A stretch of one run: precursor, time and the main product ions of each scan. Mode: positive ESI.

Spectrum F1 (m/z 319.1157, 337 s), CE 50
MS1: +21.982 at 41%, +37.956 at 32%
51.5884 / 598, 72.3987 / 562, 74.4272 / 462, 82.4686 / 468, 90.3269 / 516, 97.3278 / 463, 176.1274 / 1000, 207.0400 / 781

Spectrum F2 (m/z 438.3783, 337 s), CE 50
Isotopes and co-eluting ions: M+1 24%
52.7941 / 693, 57.7377 / 650, 64.4709 / 813, 76.5533 / 647, 89.0597 / 1000, 130.4849 / 697, 250.2012 / 739, 436.3964 / 678

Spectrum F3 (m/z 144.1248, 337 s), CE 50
58.0650 / 1000, 84.0806 / 717, 102.0549 / 117

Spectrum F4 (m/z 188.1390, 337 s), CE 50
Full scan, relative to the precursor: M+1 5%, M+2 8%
104.0491 / 1000, 121.5607 / 968

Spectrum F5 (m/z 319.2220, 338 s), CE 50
176.1269 / 1000, 199.4477 / 795

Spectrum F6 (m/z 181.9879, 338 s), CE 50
69.8954 / 966, 76.0531 / 958, 113.8671 / 1000

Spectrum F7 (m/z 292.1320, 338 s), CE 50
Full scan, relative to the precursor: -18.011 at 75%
60.6845 / 1000, 106.1674 / 816, 274.2884 / 931

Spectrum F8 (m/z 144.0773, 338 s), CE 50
58.0650 / 1000, 84.0807 / 783, 102.0548 / 126

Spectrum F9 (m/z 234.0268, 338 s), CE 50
58.2522 / 835, 63.6159 / 835, 161.5790 / 1000

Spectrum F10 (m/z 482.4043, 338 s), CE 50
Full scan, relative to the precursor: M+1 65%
62.5759 / 439, 89.0595 / 1000, 123.5782 / 501, 134.9008 / 385, 170.4843 / 420, 219.8653 / 450, 301.6369 / 433, 412.6206 / 439

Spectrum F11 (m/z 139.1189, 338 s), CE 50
47.0531 / 100, 74.0866 / 166, 92.1101 / 1000, 139.1205 / 40

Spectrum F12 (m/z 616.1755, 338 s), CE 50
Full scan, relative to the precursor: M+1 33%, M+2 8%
468.1038 / 49, 482.1159 / 92, 483.1264 / 128, 496.1305 / 42, 497.1411 / 484, 498.0558 / 37, 498.1493 / 878, 557.1622 / 778
616.1759 / 1000

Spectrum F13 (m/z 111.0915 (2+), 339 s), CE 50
54.6639 / 23, 66.6457 / 22, 70.0649 / 150, 79.7983 / 19, 83.7114 / 19, 95.8374 / 23, 111.0915 / 1000

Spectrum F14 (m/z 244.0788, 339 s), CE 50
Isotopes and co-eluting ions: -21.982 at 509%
72.0750 / 913, 117.2791 / 1000, 223.9980 / 920, 238.5487 / 884

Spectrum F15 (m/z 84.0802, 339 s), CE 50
42.0338 / 867, 49.9390 / 206, 53.1518 / 232, 57.7725 / 252, 84.0810 / 1000

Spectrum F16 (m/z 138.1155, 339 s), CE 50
47.0531 / 77, 73.0831 / 164, 74.0870 / 70, 74.8818 / 70, 91.1070 / 1000, 91.1133 / 218, 92.1101 / 422

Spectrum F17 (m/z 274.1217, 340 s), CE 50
58.4739 / 414, 61.7127 / 373, 65.1448 / 457, 66.1033 / 421, 66.9212 / 406, 139.0321 / 1000, 184.6102 / 479, 230.1334 / 481
236.3688 / 468

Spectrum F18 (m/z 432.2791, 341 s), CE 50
53.1126 / 909, 59.6877 / 937, 81.7554 / 842, 102.3739 / 905, 156.3425 / 904, 216.1576 / 771, 314.2446 / 1000

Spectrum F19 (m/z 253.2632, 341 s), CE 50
51.8999 / 215, 56.7072 / 240, 73.2304 / 222, 78.4185 / 231, 193.4423 / 246, 253.2642 / 1000

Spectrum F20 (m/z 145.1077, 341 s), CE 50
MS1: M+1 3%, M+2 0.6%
58.0650 / 51, 59.0684 / 31, 84.0807 / 18, 85.0838 / 40, 145.1053 / 1000

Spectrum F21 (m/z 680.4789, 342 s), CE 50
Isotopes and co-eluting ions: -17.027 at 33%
76.0010 / 686, 95.0810 / 731, 153.1284 / 724, 290.7561 / 1000, 343.0450 / 900

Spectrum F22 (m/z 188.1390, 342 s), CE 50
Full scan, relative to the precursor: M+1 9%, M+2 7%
47.2244 / 269, 47.7727 / 242, 53.2556 / 260, 99.3657 / 244, 118.0651 / 467, 146.0604 / 1000

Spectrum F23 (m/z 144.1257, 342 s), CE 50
58.0650 / 1000, 84.0807 / 730, 98.0962 / 74, 102.0548 / 130, 144.1255 / 89

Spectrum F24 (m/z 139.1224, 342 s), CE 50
47.0531 / 94, 74.0866 / 149, 92.1101 / 1000, 139.1225 / 95

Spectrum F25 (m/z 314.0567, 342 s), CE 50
54.4345 / 692, 56.1218 / 778, 63.1092 / 746, 68.9669 / 722, 72.5528 / 694, 94.7068 / 775, 125.0166 / 758, 130.5104 / 732
245.4357 / 1000, 277.4516 / 715

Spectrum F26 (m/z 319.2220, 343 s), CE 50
52.0286 / 442, 54.9468 / 398, 60.0515 / 379, 67.0902 / 380, 76.0568 / 387, 133.9628 / 382, 145.9050 / 361, 176.1276 / 1000
274.9752 / 436, 285.9284 / 360

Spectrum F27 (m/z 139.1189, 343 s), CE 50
47.0531 / 90, 74.0866 / 142, 92.1101 / 1000, 139.1221 / 116

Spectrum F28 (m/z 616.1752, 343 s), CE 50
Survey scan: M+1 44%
374.2717 / 35, 468.1003 / 40, 482.1196 / 98, 483.1265 / 220, 497.1418 / 558, 498.1507 / 764, 557.1622 / 868, 616.1755 / 1000

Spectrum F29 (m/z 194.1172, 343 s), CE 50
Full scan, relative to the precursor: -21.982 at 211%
58.0653 / 295, 90.1305 / 129, 135.0441 / 1000, 194.1179 / 611

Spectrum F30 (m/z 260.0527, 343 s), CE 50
76.3847 / 835, 80.8033 / 886, 86.6726 / 897, 101.7321 / 1000, 102.1342 / 875, 248.5315 / 856

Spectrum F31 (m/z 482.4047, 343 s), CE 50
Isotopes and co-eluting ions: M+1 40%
57.0235 / 600, 61.0798 / 605, 89.0600 / 1000, 331.9386 / 668

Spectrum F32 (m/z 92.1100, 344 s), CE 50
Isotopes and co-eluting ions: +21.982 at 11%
43.0355 / 204, 44.0486 / 315, 47.0532 / 691, 53.0041 / 193, 74.0867 / 657, 92.1101 / 1000

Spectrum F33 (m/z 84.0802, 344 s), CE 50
42.0339 / 902, 48.9143 / 271, 84.0808 / 1000

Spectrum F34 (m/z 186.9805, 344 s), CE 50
52.6309 / 809, 56.8450 / 760, 112.9072 / 792, 118.9674 / 1000, 136.3525 / 830, 137.4444 / 905

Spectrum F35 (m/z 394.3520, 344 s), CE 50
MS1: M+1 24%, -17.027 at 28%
57.7673 / 991, 58.5953 / 816, 122.7368 / 970, 185.8535 / 1000, 336.8646 / 884

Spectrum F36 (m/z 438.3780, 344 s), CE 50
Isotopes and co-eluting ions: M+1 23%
54.9696 / 639, 89.0600 / 1000, 90.2858 / 564, 98.6658 / 565, 128.6572 / 664, 131.7055 / 663, 188.7012 / 664, 207.1127 / 646

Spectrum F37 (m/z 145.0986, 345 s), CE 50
58.0650 / 1000, 59.0684 / 603, 84.0806 / 334, 85.0838 / 821

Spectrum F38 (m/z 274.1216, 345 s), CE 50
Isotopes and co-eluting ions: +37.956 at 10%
55.5078 / 548, 75.4613 / 506, 92.0292 / 453, 95.0604 / 720, 97.6006 / 539, 138.6387 / 457, 139.0326 / 1000

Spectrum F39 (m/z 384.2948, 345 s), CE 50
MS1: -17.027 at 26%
75.1040 / 905, 101.3057 / 906, 117.6959 / 1000, 202.2360 / 995

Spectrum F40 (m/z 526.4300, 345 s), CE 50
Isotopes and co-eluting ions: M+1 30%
89.0597 / 1000, 212.2606 / 423, 219.0494 / 462, 224.2473 / 389, 274.0279 / 399

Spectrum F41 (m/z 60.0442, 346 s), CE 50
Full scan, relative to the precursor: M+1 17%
42.0337 / 23, 43.0178 / 360, 60.0443 / 1000

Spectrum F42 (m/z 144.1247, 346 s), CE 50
58.0651 / 1000, 84.0807 / 804, 102.0550 / 142

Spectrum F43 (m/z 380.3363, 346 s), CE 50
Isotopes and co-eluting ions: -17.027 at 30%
52.7057 / 970, 54.0657 / 815, 54.9154 / 810, 60.3227 / 941, 83.4058 / 842, 107.6949 / 950, 116.2551 / 998, 339.3226 / 1000

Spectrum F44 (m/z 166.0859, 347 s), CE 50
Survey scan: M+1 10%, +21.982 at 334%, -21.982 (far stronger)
52.6053 / 151, 67.8529 / 175, 120.0805 / 774, 166.0837 / 1000

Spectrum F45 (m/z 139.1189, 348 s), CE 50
47.0533 / 108, 74.0866 / 138, 92.1101 / 1000, 121.0399 / 62, 139.1229 / 489

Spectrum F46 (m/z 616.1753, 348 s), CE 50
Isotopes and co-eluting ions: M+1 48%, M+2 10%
184.1919 / 45, 445.8652 / 51, 468.1060 / 77, 482.1190 / 93, 483.1244 / 224, 497.1420 / 596, 498.1499 / 821, 557.1631 / 751
616.1754 / 1000

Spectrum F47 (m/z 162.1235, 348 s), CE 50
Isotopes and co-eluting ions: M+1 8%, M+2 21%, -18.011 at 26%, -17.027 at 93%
45.2924 / 1000, 62.9986 / 854, 63.0473 / 855, 129.3475 / 946, 131.9397 / 834

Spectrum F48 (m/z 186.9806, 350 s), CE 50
68.1797 / 923, 78.5734 / 1000, 84.4882 / 847

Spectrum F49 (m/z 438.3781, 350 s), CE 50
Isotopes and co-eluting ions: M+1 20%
89.0594 / 1000, 118.9748 / 467, 124.8571 / 688, 153.1944 / 409

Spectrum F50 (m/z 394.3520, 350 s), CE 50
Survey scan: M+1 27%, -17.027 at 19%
51.5675 / 877, 68.3189 / 957, 74.3726 / 868, 82.0476 / 931, 90.6421 / 855, 106.5595 / 872, 168.1137 / 1000, 182.5022 / 881
339.6060 / 920, 369.3656 / 907

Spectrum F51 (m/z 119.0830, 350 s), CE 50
58.0650 / 324, 59.0685 / 364, 59.0729 / 691, 60.0762 / 1000

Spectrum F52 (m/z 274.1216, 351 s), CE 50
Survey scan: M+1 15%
79.8710 / 321, 90.0679 / 343, 139.0328 / 1000, 171.0577 / 449

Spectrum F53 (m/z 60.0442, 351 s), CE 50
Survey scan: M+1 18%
42.0337 / 23, 43.0178 / 345, 60.0443 / 1000

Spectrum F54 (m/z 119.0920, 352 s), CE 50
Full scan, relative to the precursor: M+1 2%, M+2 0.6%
58.0650 / 40, 59.0685 / 61, 59.0729 / 92, 60.0704 / 16, 60.0762 / 121, 119.0897 / 1000

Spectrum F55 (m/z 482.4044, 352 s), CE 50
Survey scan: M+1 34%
59.4593 / 536, 86.7423 / 463, 89.0597 / 1000, 176.0108 / 518, 179.3073 / 511, 300.5722 / 552

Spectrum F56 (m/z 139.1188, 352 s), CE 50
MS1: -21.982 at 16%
47.0533 / 93, 74.0871 / 100, 92.1101 / 1000, 121.0399 / 81, 132.0108 / 51, 139.1228 / 838

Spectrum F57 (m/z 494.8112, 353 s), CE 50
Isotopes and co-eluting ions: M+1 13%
80.1588 / 959, 118.6753 / 1000, 165.4120 / 832, 311.5923 / 941

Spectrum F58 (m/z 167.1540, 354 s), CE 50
45.0765 / 211, 46.4047 / 214, 50.3297 / 201, 74.6698 / 246, 84.9596 / 256, 89.3890 / 205, 90.7176 / 218, 155.6877 / 216
167.1540 / 1000

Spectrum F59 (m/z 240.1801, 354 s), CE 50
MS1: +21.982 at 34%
53.5342 / 1000, 73.6539 / 847, 88.8412 / 858, 94.3242 / 856, 163.6461 / 939, 193.5313 / 921

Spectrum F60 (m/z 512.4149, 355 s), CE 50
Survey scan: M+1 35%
56.4243 / 924, 62.7485 / 950, 124.9447 / 1000, 128.8002 / 964, 139.0150 / 991

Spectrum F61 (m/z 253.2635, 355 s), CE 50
68.4424 / 262, 76.2156 / 248, 86.7497 / 310, 110.2286 / 243, 146.6438 / 262, 253.2639 / 1000

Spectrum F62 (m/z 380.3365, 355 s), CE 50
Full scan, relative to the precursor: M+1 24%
52.8804 / 1000, 65.4190 / 892, 68.2690 / 910, 144.4307 / 968, 353.1988 / 868, 368.7539 / 961

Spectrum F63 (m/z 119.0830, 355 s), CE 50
58.0650 / 341, 59.0685 / 446, 59.0729 / 747, 60.0704 / 133, 60.0762 / 1000

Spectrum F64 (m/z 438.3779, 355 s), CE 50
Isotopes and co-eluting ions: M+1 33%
69.6216 / 905, 70.7896 / 734, 73.6061 / 838, 89.0593 / 909, 162.2288 / 767, 179.6412 / 811, 209.7171 / 753, 327.4401 / 916
414.6653 / 1000

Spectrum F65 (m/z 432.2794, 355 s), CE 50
59.0742 / 743, 89.0600 / 1000, 153.1720 / 735, 160.9416 / 788

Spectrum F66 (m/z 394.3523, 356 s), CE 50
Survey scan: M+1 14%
64.3507 / 869, 65.6805 / 969, 81.2291 / 983, 83.1754 / 889, 93.4681 / 752, 134.0952 / 1000

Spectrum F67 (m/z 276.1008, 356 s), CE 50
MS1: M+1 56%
55.1305 / 208, 55.1342 / 243, 72.8653 / 223, 99.2544 / 246, 141.0129 / 382, 183.2645 / 238, 183.7611 / 240, 200.0859 / 1000
230.0911 / 265

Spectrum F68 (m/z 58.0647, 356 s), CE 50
43.0178 / 1000

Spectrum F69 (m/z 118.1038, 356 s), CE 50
58.0650 / 453, 59.0729 / 1000

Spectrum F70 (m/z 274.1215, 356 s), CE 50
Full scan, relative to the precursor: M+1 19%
50.5407 / 864, 57.4568 / 734, 95.9385 / 918, 108.3710 / 1000, 124.0992 / 772, 156.4723 / 884, 168.0164 / 751, 180.2941 / 805
221.6646 / 914

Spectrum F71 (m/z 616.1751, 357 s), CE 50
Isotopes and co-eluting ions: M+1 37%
98.9171 / 64, 483.1295 / 113, 497.1411 / 435, 498.1503 / 901, 557.1648 / 717, 616.1756 / 1000

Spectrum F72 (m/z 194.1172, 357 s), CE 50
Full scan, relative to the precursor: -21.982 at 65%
58.0652 / 294, 107.0491 / 185, 125.8996 / 78, 135.0437 / 1000, 194.1177 / 503

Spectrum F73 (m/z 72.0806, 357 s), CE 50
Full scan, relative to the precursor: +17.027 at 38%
55.0542 / 435, 72.0807 / 1000

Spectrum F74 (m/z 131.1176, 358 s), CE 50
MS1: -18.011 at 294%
86.0960 / 127, 131.1179 / 1000

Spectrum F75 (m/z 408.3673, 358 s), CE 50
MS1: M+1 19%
200.1090 / 1000, 241.0098 / 973, 286.0579 / 903, 299.3619 / 894

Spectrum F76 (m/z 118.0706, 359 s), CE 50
58.0650 / 452, 59.0728 / 1000

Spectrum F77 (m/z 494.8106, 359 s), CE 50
69.9284 / 765, 132.3001 / 839, 173.7100 / 809, 206.5340 / 833, 232.6091 / 1000

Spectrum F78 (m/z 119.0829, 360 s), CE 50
58.0650 / 367, 59.0685 / 437, 59.0729 / 697, 60.0762 / 1000

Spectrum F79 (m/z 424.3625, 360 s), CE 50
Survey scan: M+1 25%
50.4560 / 758, 53.5220 / 760, 68.4988 / 1000, 69.3578 / 963, 89.0598 / 942, 104.4229 / 868, 182.2420 / 818, 235.6318 / 917
330.7086 / 941, 379.3433 / 909

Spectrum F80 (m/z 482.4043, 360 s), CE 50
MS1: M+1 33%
58.0491 / 487, 89.0598 / 1000

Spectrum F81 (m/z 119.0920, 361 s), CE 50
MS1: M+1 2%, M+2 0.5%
58.0651 / 44, 59.0685 / 57, 59.0729 / 98, 60.0762 / 138, 119.0898 / 1000

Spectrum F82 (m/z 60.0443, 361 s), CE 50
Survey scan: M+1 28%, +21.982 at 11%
42.0337 / 22, 43.0178 / 333, 60.0443 / 1000

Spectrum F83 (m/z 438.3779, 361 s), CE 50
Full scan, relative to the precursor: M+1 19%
89.0599 / 1000, 172.8980 / 836, 187.0558 / 976, 425.2569 / 922

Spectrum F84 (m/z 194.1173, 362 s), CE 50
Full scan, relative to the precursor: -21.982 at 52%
58.0652 / 342, 107.0492 / 285, 135.0442 / 1000, 194.1173 / 666

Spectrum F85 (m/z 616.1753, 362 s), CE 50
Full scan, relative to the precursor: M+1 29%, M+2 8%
90.8871 / 44, 121.0395 / 46, 124.9363 / 53, 482.1171 / 83, 483.1247 / 154, 497.1399 / 405, 498.1482 / 546, 557.1652 / 624
616.1751 / 1000

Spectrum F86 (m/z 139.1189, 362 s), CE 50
45.9428 / 45, 47.0534 / 85, 70.0651 / 73, 74.0867 / 60, 77.9901 / 59, 92.1101 / 721, 108.8539 / 49, 121.0399 / 124
139.1228 / 1000

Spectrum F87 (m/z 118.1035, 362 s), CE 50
58.0650 / 459, 59.0729 / 1000

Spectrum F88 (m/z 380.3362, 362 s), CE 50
51.9745 / 880, 61.8466 / 856, 68.7358 / 777, 68.8872 / 837, 114.8694 / 1000

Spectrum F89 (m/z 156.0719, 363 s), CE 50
60.0564 / 1000, 63.0174 / 525, 74.0965 / 344, 107.0656 / 247, 109.0633 / 450, 112.0521 / 237, 130.0635 / 343, 138.0485 / 308

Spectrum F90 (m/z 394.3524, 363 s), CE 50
64.8785 / 1000, 79.1341 / 918, 107.5945 / 841, 112.0102 / 968, 185.8417 / 934

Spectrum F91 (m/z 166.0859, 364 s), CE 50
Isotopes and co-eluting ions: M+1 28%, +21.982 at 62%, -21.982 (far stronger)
44.3132 / 164, 51.1475 / 170, 53.9002 / 244, 120.0804 / 1000, 130.1535 / 203

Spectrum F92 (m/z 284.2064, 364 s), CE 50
56.9979 / 918, 58.2341 / 776, 66.3813 / 828, 71.2611 / 716, 90.0584 / 821, 135.4212 / 693, 148.0958 / 1000, 152.3917 / 723

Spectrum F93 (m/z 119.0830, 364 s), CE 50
58.0650 / 334, 59.0685 / 453, 59.0729 / 700, 60.0762 / 1000

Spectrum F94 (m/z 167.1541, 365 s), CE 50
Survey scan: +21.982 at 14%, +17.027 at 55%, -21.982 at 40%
42.9383 / 188, 74.0209 / 225, 84.9599 / 450, 167.1539 / 1000

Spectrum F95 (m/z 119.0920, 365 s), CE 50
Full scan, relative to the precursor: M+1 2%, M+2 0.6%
58.0650 / 46, 59.0685 / 59, 59.0729 / 102, 60.0762 / 129, 119.0898 / 1000

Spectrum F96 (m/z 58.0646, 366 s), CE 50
42.0337 / 45, 43.0178 / 1000

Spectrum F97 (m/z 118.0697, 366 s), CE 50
58.0651 / 457, 59.0729 / 1000

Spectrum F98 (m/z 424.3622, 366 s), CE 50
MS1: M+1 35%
51.8681 / 929, 67.6666 / 899, 68.1956 / 1000, 76.9823 / 905, 83.1854 / 846, 99.8350 / 833, 143.6752 / 953, 143.9822 / 843

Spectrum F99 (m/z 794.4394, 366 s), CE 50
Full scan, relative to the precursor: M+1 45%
220.9431 / 821, 297.7583 / 1000, 400.4395 / 806, 675.5992 / 776

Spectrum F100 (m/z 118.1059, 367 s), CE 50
58.0650 / 438, 59.0728 / 1000

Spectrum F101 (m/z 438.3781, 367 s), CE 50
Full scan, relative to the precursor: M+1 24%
52.1625 / 820, 89.0596 / 1000, 119.8761 / 778, 126.2991 / 798

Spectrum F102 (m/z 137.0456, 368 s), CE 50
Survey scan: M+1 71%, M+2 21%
40.0002 / 70, 55.7694 / 83, 67.2966 / 84, 71.7998 / 72, 110.0350 / 97, 137.0457 / 1000

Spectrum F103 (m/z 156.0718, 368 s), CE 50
60.0565 / 1000, 63.0173 / 550, 74.0966 / 50, 77.0275 / 86, 78.0672 / 47, 91.0395 / 68, 107.0651 / 147, 109.0632 / 505
138.0482 / 314, 156.0724 / 104

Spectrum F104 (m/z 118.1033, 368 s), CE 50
58.0650 / 476, 59.0729 / 1000

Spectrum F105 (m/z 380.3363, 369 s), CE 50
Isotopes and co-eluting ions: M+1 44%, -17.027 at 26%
69.1778 / 761, 98.9841 / 722, 103.8594 / 702, 104.8090 / 816, 162.3273 / 928, 250.7853 / 1000

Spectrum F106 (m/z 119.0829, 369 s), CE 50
58.0650 / 304, 59.0685 / 449, 59.0729 / 736, 60.0704 / 134, 60.0762 / 1000

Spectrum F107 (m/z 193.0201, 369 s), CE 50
50.6450 / 122, 70.8536 / 119, 78.7811 / 116, 85.7415 / 129, 104.9682 / 127, 119.9915 / 177, 193.0203 / 1000

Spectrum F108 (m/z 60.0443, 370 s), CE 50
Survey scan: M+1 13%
42.0337 / 18, 43.0178 / 397, 43.0290 / 76, 60.0443 / 1000

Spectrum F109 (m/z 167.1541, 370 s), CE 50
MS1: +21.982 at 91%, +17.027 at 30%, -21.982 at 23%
40.7422 / 250, 78.1497 / 257, 83.4472 / 224, 84.9596 / 500, 94.6186 / 239, 95.0231 / 238, 167.1545 / 1000

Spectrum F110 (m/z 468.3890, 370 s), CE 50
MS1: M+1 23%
63.1593 / 686, 65.2522 / 724, 89.0600 / 1000, 93.9520 / 764, 136.7877 / 752, 287.4310 / 802, 409.6999 / 942

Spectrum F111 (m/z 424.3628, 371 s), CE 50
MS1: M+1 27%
91.9449 / 912, 205.2644 / 1000

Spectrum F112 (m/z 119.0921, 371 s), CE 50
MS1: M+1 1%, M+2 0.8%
58.0650 / 41, 59.0685 / 57, 59.0729 / 96, 60.0762 / 131, 119.0898 / 1000

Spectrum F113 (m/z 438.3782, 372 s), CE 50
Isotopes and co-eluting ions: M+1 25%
89.0593 / 1000, 317.7536 / 741, 324.3457 / 716, 410.9597 / 716

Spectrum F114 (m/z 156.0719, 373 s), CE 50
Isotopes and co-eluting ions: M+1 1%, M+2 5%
60.0565 / 1000, 63.0173 / 604, 77.0276 / 71, 78.0674 / 47, 91.0395 / 91, 107.0653 / 121, 109.0632 / 465, 138.0482 / 303
156.0719 / 80

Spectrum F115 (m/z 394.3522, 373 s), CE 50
54.2044 / 796, 63.0268 / 814, 78.1421 / 1000, 130.4765 / 729

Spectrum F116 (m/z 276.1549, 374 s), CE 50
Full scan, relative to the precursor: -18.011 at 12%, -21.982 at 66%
60.0807 / 584, 110.0241 / 585, 128.0346 / 1000, 189.9267 / 501, 199.0715 / 709

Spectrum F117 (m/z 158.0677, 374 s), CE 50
60.0566 / 1000, 65.0130 / 432, 79.1332 / 357, 92.2726 / 325, 102.1978 / 374

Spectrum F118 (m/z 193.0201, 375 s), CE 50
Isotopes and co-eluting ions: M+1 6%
83.0978 / 147, 119.9919 / 348, 193.0202 / 1000

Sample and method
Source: Homo sapiens (uninfected)
Acquired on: Thermo Orbitrap Exploris 240
Health: uninfected
Time: 8 h
Treatment: vehicle (DMSO)
Material: red blood cells
This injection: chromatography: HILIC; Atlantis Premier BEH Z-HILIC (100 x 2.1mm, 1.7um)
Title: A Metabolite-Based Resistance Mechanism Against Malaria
